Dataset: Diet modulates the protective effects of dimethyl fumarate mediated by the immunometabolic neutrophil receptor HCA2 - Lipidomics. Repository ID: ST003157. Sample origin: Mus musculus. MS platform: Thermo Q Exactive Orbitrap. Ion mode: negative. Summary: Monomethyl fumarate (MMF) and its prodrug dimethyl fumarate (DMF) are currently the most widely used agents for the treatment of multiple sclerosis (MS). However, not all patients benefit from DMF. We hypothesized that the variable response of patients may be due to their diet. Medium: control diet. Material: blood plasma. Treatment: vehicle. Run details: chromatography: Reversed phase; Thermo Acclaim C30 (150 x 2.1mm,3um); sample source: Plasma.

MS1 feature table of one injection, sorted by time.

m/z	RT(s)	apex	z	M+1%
293.1762	744	4.5e5	1	22
870.6698	744	4.1e5	-	-
780.5938	744	3.7e5	1	57
1684.8557	744	3.3e5	1	98
982.6932	744	3.3e5	1	60
1582.8731	744	3.0e5	2	195
764.5275	744	3.0e5	1	55
343.9952	744	3.0e5	-	-
824.6644	744	2.8e5	-	-
896.4764	744	2.7e5	-	-
1617.3682	744	2.6e5	1	74
822.6051	744	2.4e5	1	56
1162.7537	744	2.4e5	2	132
2348.4871	744	2.3e5	1	125
325.1846	744	2.3e5	-	-
1022.4982	744	2.2e5	1	48
1983.1782	744	2.0e5	1	60
1915.1865	744	2.0e5	1	118
1550.1460	744	1.9e5	1	71
2319.5105	744	1.9e5	-	-
1562.8968	744	1.9e5	1	88
370.2249	744	1.7e5	-	-
1481.7407	744	1.6e5	3	167
1644.2242	744	1.5e5	-	-
835.5272	744	1.5e5	-	-
370.4755	744	1.5e5	-	-
1651.3621	744	1.5e5	-	-
1618.1370	744	1.5e5	-	-
2277.5022	744	1.4e5	1	85
1651.8654	744	1.4e5	-	-
2018.1721	744	1.4e5	-	-
311.1691	744	1.4e5	-	-
1265.2364	744	1.4e5	-	-
2416.4619	744	1.3e5	1	134
1590.8820	744	1.3e5	-	-
1503.8818	744	1.2e5	-	-
654.4959	744	1.2e5	-	-
339.2003	744	1.2e5	-	-
1481.1436	744	1.2e5	1	82
870.5505	744	1.1e5	1	69
1483.0926	744	1.1e5	-	-
378.1540	744	1.1e5	-	-
1903.1542	744	1.1e5	-	-
1231.2412	744	1.1e5	-	-
808.5072	744	1.1e5	-	-
861.5991	744	1.0e5	-	-
1534.8032	744	1.0e5	-	-
1712.2095	744	9.5e4	-	-
862.5588	744	8.6e4	-	-
2485.4437	744	8.5e4	1	105
762.9475	744	7.7e4	-	-
1578.8586	744	7.6e4	-	-
1641.2282	744	7.2e4	-	-
1913.1826	744	6.7e4	-	-
950.6137	748	5.5e5	1	61
780.5573	748	5.4e5	1	47
1116.5602	748	3.1e5	1	57
1018.6025	748	2.6e5	1	56
1044.5763	748	1.3e5	1	62
2292.4961	748	1.1e5	1	125
1630.8815	748	9.9e4	1	99
1781.2003	748	8.8e4	-	-
898.9217	748	8.0e4	2	129
315.0420	748	7.9e4	-	-
1752.8456	748	7.8e4	1	110
311.2021	748	7.0e4	-	-
967.4099	748	5.8e4	-	-
1065.5603	748	5.3e4	-	-
1038.5407	748	5.2e4	-	-
938.5410	748	4.6e4	-	-
1464.8981	751	4.0e5	1	85
1184.5484	751	1.8e5	1	65
1086.5899	751	1.4e5	1	55
1252.5358	751	1.1e5	1	70
932.9152	751	1.1e5	2	73
1154.5778	751	9.7e4	1	54
1112.5627	751	8.4e4	-	-
1320.5228	751	7.9e4	-	-
1062.5887	751	7.6e4	-	-
1222.5632	751	6.0e4	-	-
702.5468	754	1.9e5	1	50
725.5603	754	1.4e5	-	-
769.6248	757	6.8e5	1	60
892.6462	757	4.3e5	1	56
965.6223	757	4.1e5	1	58
810.6047	757	3.1e5	1	48
1033.6101	757	2.5e5	1	58
1101.5968	757	1.7e5	-	-
1467.8928	757	1.1e5	-	-
1169.5842	757	1.0e5	-	-
960.6362	757	5.8e4	-	-
906.6253	759	5.7e5	1	61
1277.8114	759	3.8e5	1	74
714.5105	759	2.4e5	-	-
1658.8395	759	2.4e5	1	99
1536.8796	759	1.6e5	-	-
932.6770	759	1.4e5	-	-
1557.8628	759	1.3e5	-	-
1496.8847	759	1.3e5	1	71
1373.8535	759	1.1e5	-	-
